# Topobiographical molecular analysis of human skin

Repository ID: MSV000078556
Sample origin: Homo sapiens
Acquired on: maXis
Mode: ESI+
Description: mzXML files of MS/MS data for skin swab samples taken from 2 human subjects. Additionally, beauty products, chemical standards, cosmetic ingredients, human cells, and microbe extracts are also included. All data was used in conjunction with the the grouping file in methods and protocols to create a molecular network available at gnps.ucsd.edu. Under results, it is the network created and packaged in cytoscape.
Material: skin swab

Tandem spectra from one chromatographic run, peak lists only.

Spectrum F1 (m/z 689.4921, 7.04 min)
117.0896(204)  121.0629(227)  149.0957(568)  175.1285(154)  191.1429(207)  207.1372(1000)  208.1406(154)  265.1788(244)  283.2589(368)  311.2985(331)

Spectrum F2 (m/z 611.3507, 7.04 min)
133.0829(253)  254.1424(184)  311.2934(161)  396.3651(181)  531.3862(1000)  532.3904(326)  600.9197(207)  601.4273(270)  603.4013(197)  609.4409(214)

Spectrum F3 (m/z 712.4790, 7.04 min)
133.0851(629)  213.1359(414)  283.2609(771)  311.2923(586)  329.1955(629)  445.2754(543)  469.8790(428)  619.4384(1000)  661.4674(586)  671.4399(572)

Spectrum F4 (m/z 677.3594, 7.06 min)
283.2578(96)  311.2918(90)  312.2964(53)  337.1051(48)  557.4032(184)  575.4138(56)  597.4625(58)  673.0841(45)  675.4604(144)  677.3531(1000)

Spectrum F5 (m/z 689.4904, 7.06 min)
94.0703(170)  117.0905(178)  121.0648(441)  149.0953(759)  150.0988(203)  191.1398(162)  207.1363(1000)  265.1776(249)  283.2628(197)  311.2915(192)

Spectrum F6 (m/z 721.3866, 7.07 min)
133.0854(64)  283.2614(94)  311.2903(115)  601.4253(299)  602.4268(85)  620.4520(70)  621.4503(68)  641.4779(55)  719.4323(52)  721.3770(1000)

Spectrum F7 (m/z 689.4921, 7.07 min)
121.0641(336)  149.0949(726)  150.0982(202)  191.1409(214)  207.1369(1000)  208.1404(173)  233.1693(250)  265.1791(214)  283.2627(223)  311.2916(440)

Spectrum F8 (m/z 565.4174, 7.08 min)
133.0860(90)  175.0961(70)  459.2958(88)  514.3837(77)  516.8566(81)  556.8922(165)  557.4017(106)  557.9027(93)  559.3721(97)  565.4102(1000)

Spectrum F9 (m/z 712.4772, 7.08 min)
215.1305(152)  283.2661(196)  311.2896(261)  365.1333(128)  561.3746(160)  614.4918(239)  619.4374(590)  708.5259(125)  709.5143(133)  712.4678(1000)

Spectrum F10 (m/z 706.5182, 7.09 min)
121.0640(166)  149.0946(443)  207.1362(378)  265.1773(135)  311.2944(155)  323.2193(146)  365.1355(132)  381.2624(106)  689.4803(109)  706.5110(1000)

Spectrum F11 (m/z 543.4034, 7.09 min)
133.0843(100)  493.3637(56)  494.8380(72)  534.8801(242)  535.3846(169)  535.8840(100)  537.3656(100)  537.8585(72)  541.0114(57)  543.3962(1000)

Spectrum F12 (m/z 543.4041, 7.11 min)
133.0832(444)  283.2556(531)  492.3678(605)  525.3817(506)  534.8834(1000)  535.3791(593)  535.8892(481)  537.8615(531)  540.3973(691)  540.8956(469)

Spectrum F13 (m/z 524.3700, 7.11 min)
133.0853(210)  512.8724(508)  513.3701(598)  513.8744(210)  515.3448(348)  515.8486(323)  521.3823(934)  521.8851(1000)  522.3860(429)  524.3626(937)

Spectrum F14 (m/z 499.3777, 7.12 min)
133.0853(98)  177.1107(88)  221.1405(82)  395.2253(86)  490.8568(1000)  491.3570(635)  491.8573(253)  492.3621(100)  493.3339(250)  493.8333(242)

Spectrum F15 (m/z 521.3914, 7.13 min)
133.0812(180)  283.2630(155)  318.2070(167)  415.2719(163)  417.2392(279)  512.8690(622)  513.3744(335)  515.3479(193)  515.8490(373)  521.3837(1000)

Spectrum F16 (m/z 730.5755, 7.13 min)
133.0836(130)  173.1513(290)  177.1099(78)  231.1958(150)  283.2640(109)  289.2365(179)  309.2236(84)  311.2883(128)  713.5342(140)  730.5676(1000)

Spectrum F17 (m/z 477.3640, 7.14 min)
285.2764(73)  362.2203(169)  370.7339(95)  460.3318(73)  468.8444(1000)  469.3459(625)  469.8436(163)  471.3226(585)  471.8248(164)  472.3237(91)

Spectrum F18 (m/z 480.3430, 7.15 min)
133.0850(405)  370.7360(203)  468.8408(1000)  469.3450(880)  469.8467(439)  471.3212(971)  471.8216(545)  477.3581(678)  477.8578(524)  480.3374(818)

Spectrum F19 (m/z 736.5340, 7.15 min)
117.0917(63)  133.0872(81)  177.1125(90)  283.2569(114)  311.2920(404)  730.1331(67)  731.4828(81)  732.5710(76)  733.5704(99)  736.5239(1000)

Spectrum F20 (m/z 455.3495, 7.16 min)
177.1108(128)  340.2079(124)  348.7193(162)  351.1988(242)  446.8312(1000)  447.3311(833)  447.8291(187)  449.3075(659)  449.8091(453)  455.3445(778)

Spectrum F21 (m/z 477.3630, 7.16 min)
133.0867(288)  460.3248(157)  468.8440(1000)  468.9140(161)  469.3422(555)  469.8460(229)  471.3216(301)  471.8228(199)  472.3302(140)  477.3567(610)

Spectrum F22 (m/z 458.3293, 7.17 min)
133.0840(202)  177.1108(269)  348.7182(169)  351.1982(285)  446.8300(446)  447.3300(665)  447.8333(219)  449.3098(1000)  449.8098(695)  450.3102(158)

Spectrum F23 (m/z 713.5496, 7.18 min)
115.1106(444)  116.1141(145)  117.0910(226)  133.0845(162)  173.1525(1000)  231.1951(750)  233.1730(143)  283.2618(137)  311.2922(327)  347.2799(137)

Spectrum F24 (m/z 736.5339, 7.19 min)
133.0843(91)  177.1095(135)  283.2594(321)  284.2635(80)  311.2914(296)  312.2958(132)  730.1219(79)  730.9795(74)  733.4571(79)  736.5244(1000)

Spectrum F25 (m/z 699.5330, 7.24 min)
133.0872(602)  177.1115(593)  269.2444(305)  283.2613(785)  284.2674(293)  311.2924(918)  329.3053(268)  696.9396(390)  697.4440(785)  699.5229(1000)

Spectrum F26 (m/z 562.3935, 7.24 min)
133.0853(167)  283.2626(1000)  284.2654(205)  311.2937(182)  553.8750(323)  554.3732(270)  554.8757(137)  555.3426(175)  556.3528(213)  556.8428(160)

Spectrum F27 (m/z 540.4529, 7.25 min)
133.0845(105)  283.2627(1000)  284.2662(190)  311.2910(167)  327.2003(357)  328.2041(85)  437.2401(85)  498.4863(82)  524.4132(92)  531.8463(105)

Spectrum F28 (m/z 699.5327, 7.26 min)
133.0843(196)  177.1109(244)  221.1374(395)  283.2636(429)  311.2928(1000)  312.2922(447)  523.4158(165)  696.4772(199)  697.4782(189)  699.5336(261)

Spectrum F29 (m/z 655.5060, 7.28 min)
133.0842(570)  177.1114(229)  221.1365(167)  283.2617(833)  284.2632(176)  311.2925(1000)  312.2940(174)  652.9173(227)  653.4174(169)  655.4966(174)

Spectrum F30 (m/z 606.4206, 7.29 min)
133.0853(42)  283.2619(1000)  284.2653(198)  311.2924(72)  597.8994(128)  598.3972(129)  598.9048(42)  606.4118(888)

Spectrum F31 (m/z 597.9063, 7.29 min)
111.0419(65)  243.1242(70)  283.2609(1000)  284.2635(248)  311.2918(342)  312.2959(135)  590.3873(74)  595.8718(75)  596.0630(75)  597.8993(762)

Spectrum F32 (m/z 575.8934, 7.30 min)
133.0844(42)  283.2622(1000)  284.2652(232)  311.2913(53)  390.7821(52)  570.0453(42)  573.3854(58)  575.8852(339)

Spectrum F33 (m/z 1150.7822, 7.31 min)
133.0861(46)  155.0673(55)  283.2617(1000)  284.2646(187)  1150.7698(768)

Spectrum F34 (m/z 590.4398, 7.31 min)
133.0849(253)  177.1115(173)  283.2613(1000)  284.2643(315)  311.2939(365)  578.8692(92)  579.3644(99)  586.8774(197)  587.3790(101)  590.4319(889)

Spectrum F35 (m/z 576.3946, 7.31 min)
283.2619(1000)  284.2677(120)  311.2929(105)  312.2964(56)  573.3489(78)  573.8545(96)  574.3274(63)  574.3660(91)  574.7173(58)  576.3864(183)

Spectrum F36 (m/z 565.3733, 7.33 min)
133.0847(74)  283.2618(1000)  284.2650(212)  553.8745(102)  554.3753(84)  556.3492(144)  562.3871(303)  562.8871(377)  563.3910(165)  565.3661(378)

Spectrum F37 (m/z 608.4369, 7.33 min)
133.0844(79)  283.2628(999)  284.2650(259)  285.2668(45)  311.2926(150)  599.9156(99)  600.4170(109)  606.4116(106)  606.9192(41)  608.4301(1000)

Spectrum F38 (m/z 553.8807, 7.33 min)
133.0839(43)  283.2617(1000)  284.2649(255)  311.2935(100)  545.3668(58)  550.8349(61)  551.3387(102)  551.8306(60)  552.3027(51)  552.3453(59)

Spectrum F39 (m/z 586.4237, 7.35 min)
133.0856(72)  283.2623(1000)  284.2646(169)  311.2923(150)  312.2955(51)  577.9010(166)  578.4043(95)  580.3737(56)  584.4715(54)  586.4166(818)

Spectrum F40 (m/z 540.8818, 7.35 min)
133.0852(90)  283.2614(1000)  284.2648(253)  311.2912(71)  523.4193(107)  531.8593(264)  532.3591(188)  534.3372(148)  534.8364(71)  540.8747(307)

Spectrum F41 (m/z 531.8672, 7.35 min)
99.0460(66)  133.0852(71)  283.2619(1000)  284.2623(224)  449.2744(62)  528.8273(67)  529.2987(60)  529.3191(98)  529.8236(64)  530.2891(60)

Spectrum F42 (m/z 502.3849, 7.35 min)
133.0849(94)  155.0683(44)  177.1113(60)  241.1367(43)  283.2617(1000)  284.2648(290)  285.2681(53)  502.3790(406)

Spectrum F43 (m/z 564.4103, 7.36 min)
133.0858(52)  283.2626(1000)  284.2656(185)  555.8895(250)  556.3886(114)  556.8893(64)  558.3639(72)  558.8676(47)  564.4023(907)

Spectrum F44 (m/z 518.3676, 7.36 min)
133.0859(50)  283.2621(1000)  284.2649(221)  509.8456(349)  510.3503(288)  510.8465(48)  511.8648(53)  512.3245(283)  512.8302(52)  518.3613(569)

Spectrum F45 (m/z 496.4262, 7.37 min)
133.0861(78)  177.1103(76)  283.1731(152)  283.2621(1000)  284.2657(155)  285.2740(54)  413.3208(86)  414.3265(58)  479.3920(407)  480.3944(82)

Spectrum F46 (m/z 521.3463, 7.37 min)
283.2614(1000)  284.2657(185)  509.8450(92)  510.3475(145)  512.3235(174)  512.8265(89)  518.3599(138)  518.8615(152)  519.3663(71)  521.3386(273)

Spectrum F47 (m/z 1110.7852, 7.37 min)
133.0863(41)  283.2621(1000)  284.2649(144)  1093.7399(42)  1110.7708(704)

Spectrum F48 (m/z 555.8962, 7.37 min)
133.0847(95)  283.2617(1000)  284.2668(309)  311.2944(216)  552.8503(74)  553.3467(74)  553.8137(56)  553.8671(66)  554.3384(81)  555.8914(216)

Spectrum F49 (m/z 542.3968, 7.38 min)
133.0849(44)  283.2622(1000)  284.2659(175)  533.8765(258)  534.3775(156)  534.8786(50)  536.3554(92)  536.8567(48)  542.3894(681)

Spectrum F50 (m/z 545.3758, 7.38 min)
283.2623(1000)  284.2647(255)  533.8752(124)  534.3764(114)  536.3508(89)  536.8548(76)  542.3898(305)  542.8915(318)  543.3907(119)  545.3680(457)

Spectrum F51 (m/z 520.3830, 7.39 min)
133.0854(44)  283.2622(1000)  284.2657(210)  511.8630(282)  512.3663(159)  512.8657(51)  514.3398(116)  514.8430(56)  520.3762(531)

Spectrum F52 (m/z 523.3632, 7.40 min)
283.2621(1000)  284.2655(192)  511.8633(136)  512.3646(108)  512.8651(55)  514.3395(101)  514.8417(66)  520.3750(183)  520.8774(209)  521.3788(89)

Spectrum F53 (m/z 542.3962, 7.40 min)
133.0835(62)  283.2616(1000)  284.2649(236)  311.2929(120)  533.8763(99)  534.3782(147)  534.8801(74)  536.3571(90)  540.3794(56)  542.3889(671)

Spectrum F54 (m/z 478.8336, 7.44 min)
283.2619(1000)  284.2643(239)  467.8361(140)  468.3366(91)  470.3141(289)  470.8168(166)  471.3170(51)  476.3480(87)  476.8528(109)  478.8266(494)

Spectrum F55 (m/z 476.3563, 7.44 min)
283.2619(1000)  284.2643(228)  467.8362(234)  468.3378(192)  468.8383(50)  470.3135(267)  470.8144(139)

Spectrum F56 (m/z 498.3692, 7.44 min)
283.2624(1000)  284.2648(222)  489.8489(323)  490.3506(241)  490.8536(44)  492.3277(236)  492.8308(119)  498.3654(291)

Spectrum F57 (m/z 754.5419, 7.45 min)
133.0877(51)  283.2615(1000)  284.2663(190)  311.2925(295)  312.2956(70)  737.5043(284)  738.5067(96)  753.0042(42)

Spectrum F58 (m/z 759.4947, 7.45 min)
283.2625(45)  311.2935(163)  312.2961(36)  503.2487(41)  753.0001(87)  753.4993(58)  755.4697(32)  755.5295(49)  756.5375(36)  759.4856(1000)

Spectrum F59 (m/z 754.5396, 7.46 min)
111.0428(52)  283.2622(1000)  284.2648(174)  311.2929(155)  737.4999(221)  738.5059(117)  739.5012(49)  752.4386(40)  752.9993(54)  754.5307(522)

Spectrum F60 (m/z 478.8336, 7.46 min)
239.2418(88)  283.2621(1000)  284.2658(219)  467.8344(193)  468.3366(84)  470.3165(343)  470.8210(138)  471.3226(86)  476.3447(153)  476.8516(112)

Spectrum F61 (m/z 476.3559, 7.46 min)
123.1114(82)  177.1099(103)  283.2622(1000)  284.2653(130)  467.8333(206)  468.3428(239)  468.8358(93)  470.3112(196)  470.8191(134)  471.3183(99)

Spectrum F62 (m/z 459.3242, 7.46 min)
239.2335(100)  283.2618(1000)  284.2646(311)  448.2985(124)  448.8019(315)  449.3082(135)  456.2845(128)  456.8027(180)  457.3486(542)  457.8137(189)

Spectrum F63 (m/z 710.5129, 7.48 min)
283.2620(1000)  284.2646(302)  311.2943(362)  312.2921(79)  365.1339(214)  366.1390(77)  693.4730(565)  694.4803(159)  694.5759(71)  695.4894(79)

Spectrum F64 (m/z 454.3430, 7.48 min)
239.2358(176)  254.1398(166)  283.2631(1000)  284.2667(331)  435.3687(134)  445.8218(500)  448.3047(236)  448.7986(148)  452.3600(130)  454.3399(243)

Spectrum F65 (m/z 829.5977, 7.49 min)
133.0848(57)  177.1121(103)  221.1367(53)  265.1627(41)  283.2618(1000)  284.2643(206)  285.2685(44)  311.2906(43)  415.3400(41)  827.5458(137)

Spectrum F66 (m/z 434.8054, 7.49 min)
127.1118(99)  239.2356(312)  283.2618(1000)  284.2629(192)  285.2690(87)  419.2451(114)  423.8038(137)  424.3124(181)  426.2811(239)  434.7995(143)

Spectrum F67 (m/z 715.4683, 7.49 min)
133.0829(127)  221.1391(127)  283.2663(124)  311.2931(509)  312.2942(218)  620.5038(124)  700.4655(124)  708.9665(280)  709.4741(276)  715.4585(1000)

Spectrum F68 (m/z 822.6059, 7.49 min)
115.0696(223)  121.0629(624)  149.0950(1000)  175.1336(363)  207.1375(331)  283.2628(210)  311.2939(300)  805.5598(242)  820.4886(210)  820.6307(236)

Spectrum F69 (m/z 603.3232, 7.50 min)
142.9354(63)  151.0351(69)  283.2587(132)  311.2922(88)  441.3430(61)  483.3635(100)  484.3667(61)  524.4446(86)  601.4516(61)  603.3149(1000)

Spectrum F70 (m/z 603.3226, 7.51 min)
142.9357(54)  195.0578(83)  239.0875(70)  283.2634(112)  289.2047(58)  483.3596(174)  484.3640(96)  523.4225(63)  524.4420(90)  603.3143(1000)

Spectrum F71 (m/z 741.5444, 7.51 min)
133.0839(85)  177.1101(92)  283.2621(1000)  284.2656(236)  311.2931(125)  415.3384(57)  733.9797(49)  739.9943(41)  741.5345(270)

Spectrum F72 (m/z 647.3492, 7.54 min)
142.9381(51)  151.0326(31)  239.0836(32)  311.2920(28)  337.1012(29)  527.3906(154)  528.3966(41)  529.3980(29)  567.4351(31)  647.3404(1000)

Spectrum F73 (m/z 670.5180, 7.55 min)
283.2617(1000)  284.2643(277)  311.2931(47)  415.3430(41)  545.4008(41)  589.4236(187)  590.4304(42)  653.4807(166)  654.4843(88)  670.5084(826)

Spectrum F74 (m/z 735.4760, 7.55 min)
117.0884(124)  133.0857(147)  177.1119(201)  265.1640(120)  311.2918(251)  615.4399(304)  725.0012(217)  725.5067(137)  733.5193(451)  735.4667(1000)

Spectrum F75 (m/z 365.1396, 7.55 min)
107.9657(880)  147.1124(760)  163.0264(840)  243.0939(1000)  283.2571(600)  347.3079(840)

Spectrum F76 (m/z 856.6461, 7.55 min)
91.0577(67)  95.0834(72)  309.1786(64)  368.2484(75)  839.6283(118)  840.6116(75)  853.5352(78)  853.5961(96)  854.2346(67)  856.6339(1000)

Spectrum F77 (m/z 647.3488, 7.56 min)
142.9361(62)  221.0722(52)  239.0850(119)  265.1004(96)  311.2899(57)  527.3901(204)  528.3946(123)  567.4469(103)  568.4746(56)  647.3412(1000)

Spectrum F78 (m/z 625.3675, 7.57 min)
133.0847(42)  177.1106(53)  283.2621(1000)  284.2644(202)  545.4026(522)  546.4066(110)  547.4021(52)  548.3978(55)  609.4588(213)  610.4616(95)

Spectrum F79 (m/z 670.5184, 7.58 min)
133.0847(74)  177.1099(60)  283.2616(1000)  284.2655(300)  589.4291(200)  590.4310(82)  653.4803(219)  654.4868(86)  655.4891(53)  670.5095(805)

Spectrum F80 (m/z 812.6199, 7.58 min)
123.1201(53)  133.0872(82)  221.1409(52)  337.3116(78)  716.5549(155)  717.5545(59)  721.5007(69)  795.5845(67)  796.5792(97)  812.6086(1000)

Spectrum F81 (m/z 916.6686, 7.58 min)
309.2784(945)  310.2790(222)  321.9285(108)  545.9482(92)  565.9630(120)  677.9703(155)  789.9955(136)  900.6239(88)  914.5112(88)  916.6567(1000)

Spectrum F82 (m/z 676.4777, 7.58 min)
283.2629(463)  284.2661(538)  285.2641(302)  311.2925(434)  337.1075(472)  338.1068(340)  365.1338(1000)  393.7212(274)  672.9458(330)  673.5244(415)

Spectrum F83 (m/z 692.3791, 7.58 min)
239.0842(137)  283.1138(118)  571.4182(704)  572.4229(296)  611.4717(118)  681.4816(125)  689.4926(559)  689.9969(204)  690.4918(120)  692.3700(1000)

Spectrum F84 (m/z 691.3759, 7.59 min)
133.0855(41)  177.1127(55)  239.0826(43)  571.4175(100)  572.4171(79)  611.4697(77)  680.9785(59)  688.5477(37)  689.4959(61)  691.3664(1000)

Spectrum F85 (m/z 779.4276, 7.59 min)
283.2631(34)  311.2911(95)  615.4363(43)  659.4693(364)  660.4713(176)  661.4760(56)  677.4854(37)  678.4782(84)  679.4831(71)  779.4181(1000)

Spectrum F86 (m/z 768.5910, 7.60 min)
221.1356(73)  311.2994(73)  395.2720(67)  672.5225(537)  673.5309(398)  677.4830(93)  751.5577(241)  752.5544(71)  753.5602(65)  768.5817(1000)

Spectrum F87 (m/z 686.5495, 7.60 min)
177.1133(202)  233.0650(220)  311.2935(284)  571.4180(188)  589.4266(1000)  590.4346(679)  611.4650(183)  669.5116(404)  670.5169(234)  681.4715(161)

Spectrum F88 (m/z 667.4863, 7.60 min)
133.0845(213)  177.1116(109)  283.2614(385)  584.4759(204)  585.4792(236)  586.4747(93)  589.4274(517)  590.4301(151)  658.9669(158)  667.4778(1000)

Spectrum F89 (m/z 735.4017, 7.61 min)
233.1765(44)  239.0860(44)  571.4143(39)  615.4420(275)  616.4467(126)  634.4584(69)  635.4599(52)  655.4816(43)  656.5110(71)  735.3930(1000)

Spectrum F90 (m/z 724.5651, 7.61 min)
133.0845(109)  311.3036(79)  628.4970(483)  629.4980(96)  707.5270(192)  708.5359(142)  709.5534(79)  721.3193(90)  721.5037(67)  724.5567(1000)

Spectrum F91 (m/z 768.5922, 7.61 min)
109.1007(94)  309.2769(101)  395.2760(96)  672.5273(1000)  673.5286(590)  674.5276(138)  677.4753(225)  751.5515(136)  765.4579(86)  768.5850(785)

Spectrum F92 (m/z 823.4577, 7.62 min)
309.2773(484)  311.2898(184)  703.4933(1000)  704.5009(395)  721.5096(287)  722.5051(812)  723.5170(740)  724.5118(247)  744.5491(197)  820.0610(184)

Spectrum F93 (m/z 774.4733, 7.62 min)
659.4708(72)  674.5331(44)  677.4818(1000)  678.4832(351)  679.4842(113)

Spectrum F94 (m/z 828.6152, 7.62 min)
115.1110(195)  173.1527(556)  174.1561(167)  231.1940(348)  233.1697(130)  309.2756(684)  310.2799(199)  311.2950(130)  811.5765(163)  828.6030(1000)

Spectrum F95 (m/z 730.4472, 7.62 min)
243.1193(41)  311.2946(86)  375.0361(46)  615.4487(64)  633.4526(1000)  634.4566(531)  635.4543(91)  636.4586(48)  725.4859(40)  726.5561(45)

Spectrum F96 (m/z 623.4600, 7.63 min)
124.0804(130)  133.0838(174)  177.1091(87)  283.2601(81)  329.1793(49)  614.9403(68)  615.4455(64)  617.4158(77)  621.4242(54)  623.4521(1000)

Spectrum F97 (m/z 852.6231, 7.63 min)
231.1923(26)  313.1697(22)  331.1991(27)  760.5729(104)  761.5723(23)  848.6592(88)  849.6625(51)  850.5639(29)  850.6666(23)  852.6105(1000)

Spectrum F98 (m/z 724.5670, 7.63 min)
133.0839(166)  177.1099(121)  188.1022(92)  459.2851(92)  628.9018(99)  694.0159(89)  707.5323(226)  708.5302(131)  716.5016(96)  724.5582(1000)

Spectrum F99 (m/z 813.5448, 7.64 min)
133.0868(199)  283.2687(125)  309.2744(178)  311.2888(174)  716.5509(1000)  717.5497(580)  718.5638(156)  721.5014(860)  795.5759(109)  810.4994(128)

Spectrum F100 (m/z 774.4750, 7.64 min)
217.1013(56)  287.1358(50)  311.2914(78)  339.2887(63)  659.4842(74)  673.5298(67)  677.4802(1000)  678.4843(434)  679.4941(97)  772.3591(54)
